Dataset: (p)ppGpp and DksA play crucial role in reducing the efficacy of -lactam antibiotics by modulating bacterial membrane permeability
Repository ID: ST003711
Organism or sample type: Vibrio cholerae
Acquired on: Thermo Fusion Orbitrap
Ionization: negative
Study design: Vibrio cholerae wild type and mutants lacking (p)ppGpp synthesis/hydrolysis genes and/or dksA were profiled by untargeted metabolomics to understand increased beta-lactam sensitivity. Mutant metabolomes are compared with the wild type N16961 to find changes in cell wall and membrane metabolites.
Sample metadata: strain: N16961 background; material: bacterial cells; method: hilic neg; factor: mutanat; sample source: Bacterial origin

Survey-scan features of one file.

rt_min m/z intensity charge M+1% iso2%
4.93 356.0171 9.3e4 1 12 38
4.96 282.0846 2.8e6 1 12 1
4.96 601.1530 3.6e5 1 20 27
4.99 215.0328 3.3e6 1 6 33
4.99 256.0595 3.1e6 1 9 32
4.99 318.0612 3.0e6 1 11 31
4.99 187.0724 1.4e6 1 7 -
4.99 267.0736 7.4e5 - - -
4.99 303.0503 3.5e5 - - -
4.99 274.0934 2.3e5 - - -
4.99 162.8422 1.8e5 - - -
4.99 146.0457 1.1e5 - - -
4.99 220.9710 1.1e5 - - -
5.05 174.9779 7.2e4 - - -
5.08 117.0192 1.5e7 1 4 1
5.08 73.0293 1.4e6 1 3 -
5.08 273.0020 4.5e5 1 9 6
5.08 99.0086 3.9e5 1 4 -
5.08 190.9519 1.3e5 1 4 31
5.08 257.0280 1.3e5 - - -
5.08 338.1094 8.7e4 1 14 -
5.11 267.0736 9.7e5 1 11 -
5.11 197.8079 4.2e5 - - -
5.11 303.0503 4.0e5 - - -
5.11 274.0934 3.4e5 - - -
5.11 279.0391 3.2e5 - - -
5.11 146.0457 2.7e5 - - -
5.11 281.0362 9.0e4 - - -
5.11 283.0686 6.9e4 - - -
5.11 208.9347 6.5e4 - - -
5.20 215.0674 3.7e5 1 9 -
5.20 173.0567 6.2e4 - - -
5.26 148.0436 4.5e5 1 5 -
5.29 358.1986 1.8e5 1 14 -
5.29 227.1402 9.3e4 - - -
5.29 257.8193 7.0e4 - - -
5.29 311.0999 6.6e4 1 16 -
5.32 200.0565 1.3e5 - - -
5.32 258.1461 1.2e5 1 11 -
5.32 164.8378 9.2e4 - - -
5.32 208.9346 9.0e4 - - -
5.32 255.8222 7.7e4 - - -
5.32 134.0471 6.3e4 - - -
5.35 267.0737 5.3e5 1 11 -
5.35 303.0504 2.4e5 1 10 33
5.35 279.0391 1.8e5 1 7 34
5.35 245.0435 1.1e5 - - -
5.35 113.0243 8.4e4 - - -
5.35 316.7230 7.0e4 - - -
5.38 162.8422 9.7e5 - - -
5.38 160.8419 8.1e5 - - -
5.38 162.8391 8.1e5 - - -
5.38 164.8392 7.7e5 - - -
5.38 92.9278 4.7e5 - - -
5.38 108.9018 4.5e5 - - -
5.38 146.0457 4.0e5 1 6 -
5.38 477.1728 4.0e5 1 18 -
5.38 217.0484 3.2e5 1 6 30
5.38 94.9249 3.2e5 - - -
5.38 166.8349 3.1e5 1 5 44
5.38 195.8108 3.0e5 1 3 -
5.38 110.8989 3.0e5 - - -
5.38 159.8451 2.9e5 - - -
5.38 161.8422 2.9e5 - - -
5.38 164.8361 2.0e5 - - -
5.38 274.0934 2.0e5 - - -
5.38 199.8050 1.9e5 - - -
5.38 220.9710 1.8e5 - - -
5.38 166.8364 1.5e5 - - -
5.38 127.0011 1.5e5 - - -
5.38 163.8392 1.1e5 - - -
5.38 128.8920 1.0e5 - - -
5.38 130.8891 1.0e5 - - -
5.38 132.8677 1.0e5 - - -
5.38 377.0858 9.5e4 - - -
5.38 513.1494 9.3e4 1 27 31
5.38 222.9681 7.6e4 - - -
5.38 134.8647 6.2e4 - - -
5.47 158.9889 7.5e4 - - -
5.49 237.0915 8.7e4 - - -
5.52 215.0328 2.4e6 1 6 33
5.52 116.0715 1.5e6 1 5 -
5.52 145.0141 1.0e6 1 5 -
5.52 101.0242 4.2e5 1 5 -
5.55 245.0433 1.4e6 - - -
5.58 180.0665 5.8e5 1 9 -
5.58 179.0560 2.5e5 1 7 -
5.64 114.0559 7.7e5 1 5 -
5.64 344.1829 6.9e4 1 18 -
5.67 246.0466 9.8e4 - - -
5.67 318.9759 6.2e4 - - -
5.70 217.0031 2.5e5 1 7 -
5.70 157.9941 6.7e4 - - -
5.76 142.9751 3.6e5 1 4 8
5.79 132.9463 1.0e5 - - -
5.82 145.0141 5.2e5 1 5 -
5.82 237.0617 2.6e5 1 9 -
5.88 99.0086 3.0e5 - - -
5.88 273.0020 1.8e5 - - -
5.88 190.9519 8.7e4 - - -
5.88 228.9078 7.9e4 - - -
5.91 117.0192 1.1e7 1 4 1
5.91 73.0293 1.1e6 1 3 -
5.94 147.0297 8.9e5 1 5 -
5.94 174.0407 8.6e5 1 7 -
5.94 129.0192 2.6e5 1 4 -
5.94 257.0780 2.5e5 - - -
5.94 159.0774 6.6e4 - - -
5.94 173.0091 6.3e4 - - -
5.97 403.5558 4.2e5 2 26 -
5.97 259.1301 1.0e5 1 11 -
5.97 352.9970 6.6e4 - - -
6.00 382.5506 5.1e5 2 24 -
6.06 133.0141 6.9e6 1 4 1
6.06 115.0035 7.9e5 1 4 -
6.06 606.0746 6.3e5 1 19 4
6.06 558.0645 5.2e5 1 16 -
6.06 88.0402 4.4e5 1 3 -
6.06 717.2952 1.1e5 1 34 -
6.06 646.2581 9.4e4 1 33 -
6.06 71.0137 7.6e4 - - -
6.06 358.1439 7.3e4 2 38 -
6.06 302.5337 7.1e4 - - -
6.09 102.0559 1.5e6 1 4 -
6.09 331.0551 9.8e5 1 11 -
6.09 306.0767 6.2e5 1 11 5
6.09 369.0109 2.3e5 - - -
6.09 315.0812 1.9e5 - - -
6.09 245.1144 1.8e5 1 11 -
6.09 246.0621 1.5e5 - - -
6.09 184.0017 1.2e5 - - -
6.09 244.0230 8.8e4 - - -
6.09 228.0515 7.9e4 - - -
6.12 146.0457 2.9e7 1 5 1
6.12 488.1623 3.8e6 1 19 4
6.12 128.0352 3.3e6 1 5 -
6.12 247.0937 3.0e5 1 11 -
6.12 281.9693 1.7e5 - - -
6.12 173.0567 1.4e5 - - -
6.12 147.0427 1.0e5 - - -
6.12 213.0170 9.0e4 - - -
6.12 132.8677 6.7e4 - - -
6.14 439.0765 8.6e5 1 13 -
6.14 96.9599 6.0e5 - - -
6.14 98.0246 1.9e5 - - -
6.14 362.6028 1.9e5 - - -
6.14 132.0301 1.8e5 1 8 -
6.14 168.9907 1.7e5 - - -
6.14 118.0508 1.5e5 - - -
6.14 565.0480 1.5e5 - - -
6.14 526.1183 8.5e4 1 20 -
6.14 474.1466 6.6e4 1 16 -
6.14 318.0597 6.5e4 - - -
6.17 341.1091 4.3e6 1 13 2
6.17 401.1302 3.3e6 1 16 3
6.17 513.1227 6.1e5 1 15 -
6.17 595.6637 5.3e5 2 46 -
6.17 387.1146 5.3e5 1 14 3
6.17 233.0780 3.6e5 1 9 -
6.17 511.1070 3.2e5 1 17 -
6.17 475.1306 2.6e5 1 16 5
6.17 571.1284 2.1e5 1 17 -
6.17 683.2254 1.2e5 - - -
6.17 575.1944 1.0e5 - - -
6.17 431.1044 1.0e5 1 14 -
6.17 719.2022 9.9e4 - - -
6.17 688.1724 6.9e4 1 26 -
6.20 377.0858 1.8e6 1 13 31
6.20 171.0063 1.0e6 1 3 1
6.20 346.0559 5.3e5 1 11 -
6.20 323.0287 3.3e5 1 11 -
6.20 404.1047 1.9e5 1 13 -
6.20 499.1073 1.6e5 1 19 -
6.20 275.0887 1.1e5 1 10 -
6.23 229.0120 8.7e5 1 6 1
6.23 347.0400 4.2e5 1 11 -
6.23 524.6265 2.4e5 2 42 -
6.23 535.0846 1.3e5 2 39 -
6.23 217.0830 1.1e5 - - -
6.26 300.0491 2.2e5 1 8 -
6.26 243.0988 1.2e5 - - -
6.26 74.0246 9.5e4 - - -
6.29 145.0617 5.4e5 1 5 -
6.29 322.0447 2.6e5 1 9 -
6.29 426.0224 1.6e5 1 12 -
6.29 138.9800 9.9e4 - - -
6.29 604.0703 9.6e4 - - -
6.32 191.0197 8.0e5 1 8 -
6.32 154.9750 1.6e5 - - -
6.32 326.9890 1.3e5 - - -
6.32 166.9750 1.2e5 - - -
6.32 289.0332 1.2e5 1 9 -
6.32 268.9835 1.1e5 - - -
6.32 402.9951 1.1e5 1 10 -
6.32 111.0086 6.3e4 - - -
6.35 96.9694 3.6e6 - - -
6.35 194.9465 1.2e6 - - -
6.35 78.9588 6.7e5 - - -
6.35 356.9995 6.7e5 1 7 2
6.35 176.9359 6.1e5 - - -
6.35 184.9856 4.4e5 1 3 -
6.35 362.0509 3.0e5 1 12 -
6.35 292.9236 3.0e5 - - -
6.35 232.9025 1.7e5 - - -
6.35 330.8795 1.5e5 - - -
6.35 131.0461 1.3e5 - - -
6.35 305.0689 1.3e5 2 22 -
6.35 428.8564 1.1e5 - - -
6.35 196.8948 1.1e5 - - -
6.35 104.0351 7.0e4 - - -
6.35 282.9628 6.6e4 - - -
6.35 454.9765 6.4e4 - - -
6.35 519.0524 6.2e4 - - -
6.38 214.0486 2.6e6 1 5 1
6.38 259.0226 2.4e6 1 7 2
6.38 312.0257 3.1e5 - - -
6.38 611.1450 1.2e5 1 21 -
6.38 349.9816 7.6e4 - - -
6.38 394.9554 6.4e4 - - -
6.38 474.0785 6.2e4 - - -
6.38 492.9324 6.1e4 - - -
6.44 460.2052 1.5e5 1 19 -
6.44 187.1088 1.3e5 1 11 -
6.47 389.1680 1.6e5 1 15 -
6.50 368.8354 7.2e4 - - -
6.56 288.1567 9.2e4 1 11 -
6.56 170.9021 8.7e4 - - -
6.56 165.0192 6.6e4 1 8 -
6.59 98.9667 6.9e4 - - -
6.59 108.9018 6.1e4 - - -
6.62 154.0621 1.7e5 1 7 -
6.65 132.9462 1.1e5 - - -
6.74 628.1543 7.9e5 1 21 5
6.74 666.1103 7.4e4 - - -
6.79 217.1194 8.4e4 - - -
6.79 155.0016 6.7e4 - - -
6.82 235.0759 9.0e4 - - -
6.91 132.9463 2.5e5 1 2 32
6.91 294.9032 2.5e5 1 6 23
6.91 392.8802 1.8e5 1 7 26
6.91 490.8573 9.2e4 - - -
6.91 588.8344 8.4e4 - - -
6.91 158.9699 6.8e4 - - -
6.94 156.9908 1.6e7 1 4 8
6.94 142.9751 2.0e6 1 3 7
6.94 352.9450 6.4e5 1 9 21
6.94 254.9680 6.1e5 1 7 15
6.94 310.9345 3.8e5 1 7 20
6.94 408.9115 2.5e5 - - -
6.94 450.9221 1.7e5 - - -
6.94 338.9294 1.4e5 - - -
6.94 506.8886 1.2e5 - - -
6.94 240.9523 1.0e5 - - -
6.94 128.9594 9.4e4 - - -
6.94 296.9188 8.7e4 - - -
6.94 134.0471 8.2e4 - - -
6.94 410.9097 6.9e4 - - -
6.94 394.8958 6.5e4 - - -
6.97 336.9711 3.6e5 - - -
6.97 294.9605 2.0e5 - - -
6.97 434.9481 1.2e5 - - -
6.97 376.9062 7.9e4 - - -
7.00 238.9940 7.7e5 - - -
7.00 278.9866 3.7e5 - - -
7.00 306.9815 3.3e5 - - -
7.00 500.9773 2.3e5 - - -
7.00 224.9783 9.6e4 - - -
7.00 119.0169 7.5e4 - - -
7.00 322.9555 7.1e4 - - -
7.00 179.0381 6.2e4 - - -
7.03 320.9971 1.8e6 1 9 7
7.03 403.0002 1.6e6 - - -
7.03 485.0032 1.2e6 1 13 6
7.03 567.0064 9.4e5 1 13 -
7.03 360.9897 3.8e5 - - -
7.03 388.9846 3.0e5 - - -
7.03 470.9876 2.9e5 - - -
7.03 552.9909 2.4e5 - - -
7.03 112.9855 2.3e5 - - -
7.03 590.9678 2.2e5 - - -
7.03 508.9646 1.8e5 - - -
7.03 634.9941 1.7e5 - - -
7.03 524.9959 1.7e5 - - -
7.03 664.9838 1.1e5 - - -
7.03 746.9871 8.7e4 - - -
7.03 178.9726 8.3e4 - - -
7.03 576.9524 7.2e4 - - -
7.03 658.9548 6.1e4 - - -
7.06 672.9710 1.9e5 1 15 -
7.06 248.9970 1.7e5 - - -
7.06 754.9744 1.3e5 - - -
7.06 813.0161 1.1e5 - - -
7.06 716.9974 9.8e4 - - -
7.06 210.0078 8.5e4 - - -
7.06 129.0054 6.8e4 - - -
7.06 282.9579 6.2e4 - - -
7.09 280.9787 3.3e5 - - -
7.09 358.9951 2.1e5 - - -
7.09 276.9919 2.1e5 - - -
7.09 440.9981 1.4e5 1 16 -
7.09 282.9759 9.3e4 - - -
7.09 605.0046 7.8e4 - - -
7.12 124.0015 2.3e5 - - -
7.12 140.9957 2.3e5 - - -
7.15 127.0011 8.2e6 1 3 -
7.15 116.9723 8.7e5 - - -
7.15 118.9694 2.6e5 - - -
7.15 396.9720 1.0e5 - - -
7.15 198.9755 9.3e4 - - -
7.18 291.0076 3.4e6 1 8 2
7.18 209.0044 1.4e6 - - -
7.18 362.9819 3.1e5 - - -
7.18 374.0139 2.9e5 - - -
7.18 331.0001 2.5e5 - - -
7.18 141.4631 2.0e5 - - -
7.18 140.5722 1.9e5 - - -
7.18 560.9781 1.9e5 - - -
7.18 413.0033 1.5e5 1 18 -
7.21 141.0377 2.7e5 - - -
7.21 594.9899 6.2e4 2 46 -
7.24 642.9813 2.3e5 - - -
7.24 495.0063 1.4e5 1 16 -
7.24 778.9926 1.3e5 - - -
7.24 523.0012 1.2e5 1 20 -
7.24 364.9791 9.2e4 - - -
7.24 751.4824 6.9e4 - - -
7.24 680.9580 6.4e4 - - -
7.27 697.9986 4.2e5 - - -
7.27 724.9845 1.6e5 - - -
7.27 668.9775 1.6e5 - - -
7.27 888.9910 1.5e5 - - -
7.27 696.9894 1.2e5 - - -
7.27 836.9778 9.7e4 - - -
7.27 457.0184 6.5e4 - - -
7.30 455.0137 2.2e6 - - -
7.30 709.9793 2.0e5 - - -
7.30 844.9646 1.5e5 1 33 -
7.30 873.9856 1.2e5 - - -
7.30 918.9805 8.5e4 - - -
7.30 141.1155 6.2e4 - - -
7.33 373.0106 3.1e6 - - -
7.33 345.0157 2.2e6 1 8 -
7.33 537.0168 1.8e6 - - -
7.33 656.9968 1.6e6 1 16 -
7.33 574.9936 1.5e6 - - -
7.33 492.9905 1.0e6 1 13 3
7.33 701.0232 7.1e5 1 19 6
7.33 591.0251 3.4e5 1 18 -
7.33 740.0036 2.4e5 - - -
7.33 140.9967 2.1e5 - - -
7.33 444.9849 2.1e5 1 16 34
7.33 526.9880 1.7e5 1 15 -
7.33 608.9906 1.7e5 - - -
7.33 690.9925 1.6e5 - - -
7.33 478.9749 1.4e5 - - -
7.33 806.9876 1.4e5 1 28 -
7.33 865.0294 1.4e5 1 26 -
7.33 627.9761 1.2e5 - - -
7.33 772.9947 1.1e5 - - -
7.33 649.9891 9.6e4 - - -
7.33 762.9614 9.6e4 - - -
7.33 731.9926 8.9e4 2 48 -
7.33 813.9960 7.8e4 2 60 -
7.33 586.9746 7.7e4 - - -
7.33 575.4956 7.4e4 - - -
7.36 124.0014 2.5e5 - - -
7.36 141.0323 2.1e5 - - -
7.36 141.0008 1.9e5 - - -
7.36 428.0220 1.6e5 1 24 -
7.36 614.9863 1.0e5 - - -
7.36 375.0149 7.9e4 - - -
7.36 710.4812 6.7e4 - - -
7.36 823.0083 6.3e4 - - -
7.39 141.0168 1.2e8 1 4 -
7.39 750.9808 1.7e5 - - -
7.39 127.9964 8.9e4 - - -
7.42 619.0199 1.1e6 1 17 -
7.42 456.0172 2.6e5 - - -
7.42 802.0151 1.0e5 - - -
7.42 616.4971 1.0e5 - - -
7.42 884.0186 1.0e5 2 66 -
7.42 970.9945 9.5e4 - - -
7.42 699.0010 8.3e4 - - -
7.42 937.0011 8.1e4 - - -
7.42 720.0117 7.8e4 - - -
7.45 739.0001 1.4e6 - - -
7.45 509.0218 1.1e6 1 14 -
7.45 538.0203 2.4e5 - - -
7.45 783.0265 2.3e5 - - -
7.45 832.9841 1.3e5 - - -
7.45 914.9874 1.2e5 1 28 -
7.45 925.0200 9.5e4 - - -
7.45 761.0135 9.5e4 - - -
7.45 854.9981 8.6e4 - - -
7.45 872.0375 8.3e4 - - -
7.45 874.4871 7.7e4 - - -
7.45 781.0041 7.2e4 - - -
7.45 741.0051 6.6e4 - - -
7.45 528.9850 6.2e4 - - -
7.45 718.0466 6.2e4 - - -
